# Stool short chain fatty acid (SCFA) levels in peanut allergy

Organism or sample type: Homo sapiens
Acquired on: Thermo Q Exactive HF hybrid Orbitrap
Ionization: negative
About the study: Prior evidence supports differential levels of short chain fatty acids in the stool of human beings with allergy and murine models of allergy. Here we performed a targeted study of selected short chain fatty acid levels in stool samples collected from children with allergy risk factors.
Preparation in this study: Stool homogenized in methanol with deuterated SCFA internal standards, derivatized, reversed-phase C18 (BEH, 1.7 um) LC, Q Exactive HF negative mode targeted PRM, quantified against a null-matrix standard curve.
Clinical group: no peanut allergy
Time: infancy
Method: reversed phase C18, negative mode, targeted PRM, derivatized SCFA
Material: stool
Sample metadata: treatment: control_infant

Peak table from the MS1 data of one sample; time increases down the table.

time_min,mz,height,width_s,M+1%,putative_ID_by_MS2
4.02,233.1548,2.0e5,3,16,
4.02,162.0190,2.1e5,2,8,
4.03,225.1073,3.3e5,4,10,
4.03,213.1040,1.4e5,5,10,
4.03,245.1607,1.1e5,4,13,
4.03,239.1230,7.3e4,5,-,
4.03,194.0567,5.3e4,5,-,
4.03,222.0884,3.7e4,4,-,
4.04,197.0756,1.9e5,5,9,
4.05,162.8928,3.6e4,10,-,
4.06,163.8967,6.3e4,3,-,
4.06,252.9165,6.0e4,85,-,
4.06,340.8549,4.3e4,4,-,
4.06,392.8469,4.1e4,10,-,
4.06,307.8565,3.8e5,5,3,
4.06,352.8543,3.2e5,19,4,
4.06,173.9256,3.1e5,3,-,
4.06,184.9155,2.3e5,4,-,
4.06,261.8513,2.0e5,3,-,
4.06,189.9312,1.4e5,12,-,
4.06,290.8542,1.2e5,3,-,
4.06,338.8595,1.1e5,4,-,
4.06,189.9208,1.1e5,2,-,
4.06,377.8444,8.4e4,8,-,
4.06,246.8866,8.2e4,3,-,
4.06,257.8569,8.2e4,4,-,
4.06,355.8625,8.1e4,5,-,
4.06,252.9037,7.4e4,4,-,
4.06,324.8592,7.3e4,9,-,
4.06,311.8523,7.1e4,5,-,
4.06,329.8389,6.9e4,3,21,
4.06,216.8536,6.4e4,2,-,
4.06,196.9215,6.2e4,9,-,
4.06,356.8312,4.8e4,20,-,
4.06,358.8419,4.8e4,4,-,
4.06,406.8473,4.8e4,5,-,
4.06,340.8601,4.5e4,4,-,
4.06,218.8537,4.5e4,3,-,
4.06,350.8589,4.5e4,12,-,
4.06,209.9351,4.1e4,27,-,
4.06,209.9188,3.5e4,9,-,
4.06,445.8320,3.5e4,8,-,
4.06,333.8948,3.5e4,8,-,
4.06,264.8595,3.5e4,3,-,
4.06,310.8648,3.5e4,4,-,
4.06,379.8399,3.4e4,7,-,
4.06,174.9258,3.4e4,3,-,
4.06,174.8866,3.2e4,4,-,
4.06,314.8744,3.1e4,4,-,
4.07,203.9366,2.4e5,8,-,
4.07,322.8872,9.9e4,10,-,
4.07,257.9139,8.2e4,55,-,
4.07,424.8189,3.5e4,25,-,
4.07,197.9228,3.4e4,8,-,
4.07,193.9263,3.2e4,5,-,
4.07,187.9415,6.8e4,7,-,
4.07,182.8996,4.1e4,9,-,
4.07,342.8556,3.7e4,5,-,
4.07,250.8877,3.6e4,11,-,
4.07,357.8580,3.2e4,6,-,
4.08,207.9310,2.5e6,29,4,
4.08,192.9285,1.1e6,10,4,
4.08,231.9318,8.7e5,9,7,
4.08,420.8419,1.1e5,36,-,
4.08,232.9319,1.0e5,9,19,
4.08,199.8994,7.3e4,6,-,
4.08,208.9314,5.9e4,29,-,
4.08,229.9373,4.7e4,8,-,
4.08,320.8647,4.6e4,9,-,
4.08,334.8810,4.5e4,6,22,
4.08,225.8973,4.1e5,10,4,
4.08,215.8684,4.1e5,9,3,
4.08,260.9167,4.1e5,12,5,
4.08,178.9773,2.8e5,86,-,
4.08,197.9021,2.7e5,8,-,
4.08,275.9189,2.6e5,69,-,
4.08,299.9195,2.2e5,10,-,
4.08,205.9357,1.6e5,29,-,
4.08,328.9042,1.5e5,14,6,
4.08,232.0035,1.5e5,5,8,
4.08,205.8395,1.2e5,37,-,
4.08,187.8732,1.1e5,7,-,
4.08,239.9031,1.1e5,76,-,
4.08,247.9239,9.1e4,22,-,
4.08,215.0097,8.0e4,1,-,
4.08,416.8474,6.3e4,8,-,
4.08,189.8705,5.9e4,8,-,
4.08,291.8841,5.2e4,29,-,
4.08,235.9442,5.0e4,79,-,
4.08,323.8730,4.9e4,4,-,
4.08,219.8625,4.8e4,8,-,
4.08,221.9028,4.3e4,9,-,
4.08,224.9214,4.0e4,9,-,
4.08,157.8623,4.0e4,7,-,
4.08,335.8915,3.9e4,84,-,
4.08,271.9251,3.2e4,6,-,
4.08,204.9367,3.1e4,7,-,
4.09,324.8828,4.6e4,10,-,
4.09,257.9193,4.0e4,14,-,
4.10,275.8800,5.3e4,54,-,
4.10,271.9213,4.6e4,51,-,
4.10,366.8703,3.4e4,9,-,
4.10,307.8910,3.1e4,26,-,
4.10,367.9070,3.0e4,13,-,
4.10,348.8597,6.5e4,9,-,
4.10,390.8751,4.5e4,10,-,
4.10,331.9329,4.3e4,85,-,
4.10,181.9314,4.1e4,27,-,
4.10,337.8896,3.7e4,29,-,
4.10,488.8295,4.4e4,22,-,
4.10,339.9124,4.1e4,10,-,
4.10,209.8336,3.8e4,22,-,
4.11,396.8917,4.6e4,13,-,
4.11,427.8591,3.0e4,31,-,
4.13,281.9504,2.4e5,87,5,
4.13,207.8366,1.2e5,37,-,
4.13,343.9066,6.8e4,31,-,
4.13,253.9553,4.8e4,63,-,
4.13,325.9016,3.5e4,27,-,
4.14,265.8903,3.3e4,28,-,
4.14,265.8513,4.1e4,16,-,
4.15,303.9140,5.1e5,86,-,
4.16,241.8826,5.9e4,69,-,
4.16,297.9012,4.2e4,85,-,
4.16,359.8717,4.8e4,31,-,
4.17,232.7640,3.2e4,15,-,
4.22,215.0097,4.7e4,3,-,
4.23,353.8965,1.3e5,86,-,
4.23,421.8843,5.0e4,85,-,
4.26,301.9186,4.2e4,84,-,
4.26,361.8728,3.1e4,83,-,
4.29,178.8149,3.1e4,82,-,
4.33,215.0097,4.4e4,1,-,
4.33,180.9230,3.6e5,79,-,
4.44,194.9239,1.3e5,4,-,
4.46,215.0097,3.7e4,6,-,
4.47,170.9848,4.3e4,84,-,
4.49,182.9209,1.9e5,74,-,
4.49,184.9183,5.9e4,76,-,
4.49,224.9992,3.6e4,78,-,
4.52,194.9239,1.1e5,21,-,
4.52,233.9469,4.8e4,54,-,
4.52,160.8413,4.5e4,76,-,
4.52,326.0998,4.0e4,4,-,
4.54,157.0111,1.3e5,83,-,
4.59,166.9072,3.4e4,76,-,
4.59,154.9954,5.3e4,83,-,
4.62,218.9822,4.4e4,99,-,
4.63,215.0097,3.7e4,1,-,
4.68,349.9380,4.9e4,86,-,
4.68,433.8716,4.6e4,83,-,
4.73,210.0518,3.4e4,4,-,
4.76,162.8384,5.2e4,74,-,
4.76,215.0097,4.6e4,2,-,
4.77,383.1579,4.5e4,4,26,
4.79,164.9468,1.2e5,85,-,
4.79,166.9261,3.6e4,19,-,
4.82,186.9291,3.6e4,84,-,
4.83,166.9260,3.4e4,3,-,
4.89,194.9239,6.7e4,25,-,
5.04,226.9973,4.9e4,28,-,
5.16,226.9973,4.7e4,4,-,
5.17,331.0665,1.1e5,3,14,
5.17,326.0747,6.8e4,4,13,
5.18,263.0789,1.2e6,4,12,
5.22,166.9261,4.9e4,39,-,
5.25,360.1055,1.9e5,5,16,
5.25,215.0097,6.1e4,2,-,
5.25,226.9973,4.6e4,5,-,
5.25,428.0929,3.4e4,5,19,
5.32,192.9284,1.2e5,7,-,
5.33,197.9629,6.8e4,82,-,
5.35,268.1134,5.5e4,3,13,
5.36,265.0946,3.5e4,3,16,
5.37,194.9239,5.2e4,13,-,
5.38,226.9972,4.5e4,17,-,
5.38,192.9284,1.1e5,5,-,
5.46,305.9923,3.5e4,4,-,
5.46,406.0487,3.2e4,4,-,
5.47,224.0675,5.9e7,3,9,C9H10N3O4-
5.47,292.0556,2.8e6,4,11,
5.47,260.0446,2.1e6,4,9,
5.47,287.0637,1.5e6,4,11,
5.47,338.0612,1.1e6,4,12,C11H11F3N3O6-
5.47,449.1434,8.7e5,3,20,
5.47,368.9906,6.9e5,4,8,
5.47,225.0649,5.5e5,3,8,
5.47,360.0432,5.0e5,4,13,
5.47,354.0261,3.8e5,4,13,
5.47,308.1005,2.4e5,4,-,
5.47,485.1201,2.1e5,3,23,
5.47,323.9929,1.7e5,4,12,
5.47,322.0355,1.2e5,4,10,
5.47,282.0266,1.1e5,4,-,
5.47,414.9964,1.0e5,4,13,
5.47,215.0098,9.9e4,4,-,
5.47,457.1292,7.9e4,3,16,
5.47,422.0137,7.2e4,4,-,
5.47,464.9786,5.8e4,4,-,
5.47,358.9620,5.7e4,5,-,
5.47,458.1191,5.7e4,3,-,
5.47,322.0449,5.7e4,3,-,
5.47,366.9952,4.4e4,4,-,
5.47,323.9644,4.4e4,5,-,
5.47,404.9674,4.3e4,4,-,
5.47,391.9807,4.3e4,4,-,
5.47,284.0238,3.5e4,4,-,
5.47,314.0380,3.5e4,3,-,
5.47,303.9943,3.4e4,5,-,
5.47,426.9494,3.4e4,4,-,
5.47,370.0672,3.4e4,3,-,
5.47,309.0457,3.1e4,3,-,
5.47,350.0142,3.0e4,3,-,
5.48,436.9782,3.1e5,4,13,
5.48,152.0457,1.6e5,3,-,
5.48,369.9992,1.4e5,3,11,
5.48,321.9665,5.5e4,4,-,
5.48,364.9962,5.3e4,3,-,
5.48,386.0429,4.3e4,4,-,
5.48,332.0009,3.5e4,4,-,
5.48,276.0817,3.2e4,3,-,
5.48,270.0707,5.3e4,4,-,
5.49,325.9933,5.8e4,4,-,
5.49,309.1038,3.3e4,4,-,
5.50,224.0059,6.2e4,2,-,
5.50,226.9180,4.2e4,101,-,
5.51,198.9360,2.2e5,86,-,
5.51,164.9468,1.1e5,12,-,
5.51,164.9280,9.7e4,13,6,
5.51,170.9437,6.6e4,100,-,
5.52,180.0409,1.8e6,8,8,
5.52,248.0291,3.9e4,6,-,
5.53,192.9284,1.0e5,6,-,
5.53,191.9459,8.2e4,104,-,
5.55,243.0372,9.1e4,6,10,
5.55,216.0180,4.5e4,6,-,
5.55,166.9260,4.0e4,2,-,
5.57,238.0834,7.3e5,5,11,
5.57,182.9211,1.0e5,11,-,
5.57,197.9020,5.6e4,17,-,
5.57,274.0605,4.0e4,4,-,
5.57,301.0794,8.4e4,4,11,
5.57,306.0712,3.9e4,4,-,
5.57,294.0349,3.2e4,7,-,
5.59,166.9261,4.9e4,7,-,
5.59,180.9230,2.4e5,19,-,
5.59,194.9241,4.4e4,9,-,
5.60,217.8654,3.4e4,10,-,
5.61,215.8683,4.9e4,10,-,
5.64,268.0943,2.3e5,3,13,
5.64,329.1373,4.7e4,2,17,
5.67,164.9563,5.4e4,135,-,
5.67,197.1251,9.5e4,2,-,
5.68,270.1260,3.5e4,3,-,
5.69,323.9382,4.1e4,10,-,
5.69,215.0095,4.0e4,2,-,
5.70,182.9207,6.2e4,4,-,
5.70,166.9262,3.4e4,3,-,
5.70,293.9671,3.4e4,9,-,
5.71,194.1062,1.1e5,2,-,
5.71,312.0727,3.9e4,8,-,
5.71,200.0828,3.3e4,6,-,
5.72,431.1365,7.2e4,6,27,
5.72,153.0519,9.8e4,2,-,
5.72,261.0752,7.7e4,7,20,
5.73,311.0693,3.5e5,8,-,
5.73,152.0457,8.4e4,3,-,
5.73,287.1081,7.0e4,6,-,
5.73,297.0011,5.4e4,4,-,
5.73,234.0497,3.3e4,7,-,
5.73,396.1632,3.2e4,4,-,
5.73,197.0754,5.0e7,6,9,
5.73,233.0526,2.9e6,7,8,
5.73,198.0727,5.2e5,6,9,
5.73,196.0693,4.7e5,6,-,
5.73,409.9864,2.7e5,6,13,
5.73,392.1411,1.8e5,5,16,
5.73,262.0448,1.0e5,6,-,
5.73,331.9701,8.5e4,8,-,
5.73,205.9356,7.7e4,29,-,
5.73,321.9411,6.9e4,8,-,
5.73,154.0693,5.9e4,6,-,
5.73,477.9740,4.4e4,6,-,
5.73,343.0068,3.6e4,6,-,
5.73,254.9172,3.2e4,28,-,
5.74,243.0815,5.0e5,6,11,
5.74,341.9987,2.1e5,6,10,
5.74,285.0924,5.3e4,6,-,
5.74,295.0437,4.4e4,4,-,
5.74,279.0004,3.3e4,4,-,
5.74,240.0626,2.4e5,6,9,
5.74,395.1596,2.1e5,4,-,
5.74,265.0637,1.8e5,6,14,
5.74,157.0111,1.0e5,17,-,
5.74,178.0252,9.5e4,5,-,
5.74,428.1176,9.3e4,6,20,
5.74,153.0520,8.6e4,3,-,
5.74,151.0504,6.1e4,6,-,
5.74,389.1223,5.4e4,4,-,
5.74,278.0898,4.8e4,6,-,
5.74,226.9973,4.5e4,18,-,
5.74,299.0014,4.2e4,5,-,
5.74,294.9747,3.7e4,6,-,
5.74,234.9119,3.3e4,138,-,
5.74,153.0631,3.2e4,4,-,
5.75,194.0569,2.8e7,6,9,
5.75,260.0719,7.8e5,8,-,
5.75,231.0372,1.5e5,6,-,
5.75,199.0820,1.4e5,7,-,
5.75,258.0564,4.4e4,7,-,
5.75,445.0525,3.5e4,5,-,
5.75,431.1272,3.3e4,5,-,
5.75,232.0308,4.8e5,6,12,
5.75,406.9676,1.5e5,6,-,
5.75,246.9653,3.4e4,61,-,
5.76,230.0338,1.4e6,6,-,
5.76,195.0540,2.9e5,6,9,
5.76,308.0504,2.0e5,7,14,
5.76,164.9468,1.1e5,76,-,
5.76,196.0635,9.3e4,6,-,
5.76,281.1087,8.4e4,7,-,
5.76,265.9511,4.1e4,163,-,
5.76,305.0645,4.0e4,6,-,
5.76,282.0735,3.2e4,5,-,
5.77,257.0530,3.9e5,7,-,
5.77,338.9798,1.1e5,6,-,
5.77,284.0891,6.6e4,5,-,
5.77,206.0567,3.4e4,2,-,
5.77,197.0274,2.0e5,2,-,
5.77,330.0948,1.1e5,3,-,
5.77,182.9211,5.9e4,5,-,
5.77,328.9513,4.9e4,6,-,
5.78,197.1256,2.2e5,3,-,
5.79,192.9286,9.8e4,2,-,
5.79,180.8991,7.2e4,59,-,
5.79,318.9223,3.9e4,8,-,
5.81,238.9317,6.7e4,138,-,
5.81,154.9954,3.7e4,134,-,
5.81,194.0092,1.1e5,4,-,
5.82,192.9286,8.6e4,1,-,
5.89,157.0111,9.3e4,64,-,
5.90,198.0789,5.7e4,4,-,
5.92,215.0097,3.2e4,1,-,
5.95,226.9973,4.7e4,16,-,
5.96,215.8683,5.8e4,51,-,
5.97,192.9285,1.0e5,15,-,
5.97,215.0096,3.0e4,3,-,
6.04,217.8654,3.5e4,63,-,
6.04,182.9211,1.1e5,63,-,
6.04,205.9356,6.5e4,29,-,
6.06,233.9537,2.3e5,3,7,
6.09,192.9285,9.3e4,7,-,
6.09,342.0948,3.4e4,3,15,
6.13,226.9973,4.3e4,3,-,
6.18,480.0856,1.0e5,3,16,
6.18,226.9973,4.1e4,2,-,
6.19,344.1103,5.3e6,3,14,
6.19,206.0569,1.2e6,3,9,
6.19,298.1048,8.8e5,3,14,
6.19,412.0981,8.5e5,3,16,
6.19,334.0818,6.5e5,3,13,
6.19,361.1007,5.3e5,3,13,
6.19,180.9230,2.4e5,65,-,
6.19,382.1375,1.5e5,2,14,
6.19,443.0276,1.1e5,3,24,
6.19,164.0459,8.3e4,3,9,
6.19,474.0686,5.3e4,3,21,
6.19,345.1078,5.1e4,3,-,
6.19,402.0692,4.7e4,3,15,
6.19,433.9776,4.6e4,2,-,
6.19,431.9802,4.6e4,2,-,
6.19,397.0220,4.5e4,3,-,
6.19,396.0724,4.3e4,3,-,
6.19,215.0097,3.3e4,3,-,
6.21,226.9973,4.9e4,2,-,
6.21,419.0132,3.4e4,3,-,
6.22,321.1144,5.4e4,2,16,
6.22,215.0097,3.2e4,2,-,
6.24,257.0683,7.1e4,3,14,
6.26,192.9284,9.2e4,32,-,
6.26,184.9182,3.9e4,59,-,
6.27,181.9760,4.3e4,39,-,
6.31,284.1417,6.3e4,4,17,
6.32,226.9973,4.4e4,12,-,
6.41,425.1323,4.5e4,3,26,
6.43,226.9973,4.2e4,4,-,
6.47,264.0629,2.8e5,3,12,
6.47,197.0756,6.0e4,26,-,
6.47,327.0587,3.6e4,4,-,
6.50,205.9356,6.2e4,24,-,
6.51,226.9973,4.4e4,3,-,
6.52,180.8991,5.8e4,6,-,
6.52,160.8413,3.1e4,38,-,
6.52,168.0020,3.1e4,34,-,
6.56,180.8991,5.5e4,10,-,
6.58,440.1906,3.4e4,3,19,
6.59,377.1949,4.8e4,3,20,
6.60,238.0833,9.5e4,3,9,
6.62,220.0727,4.6e4,3,13,
6.63,268.0943,1.7e5,3,12,
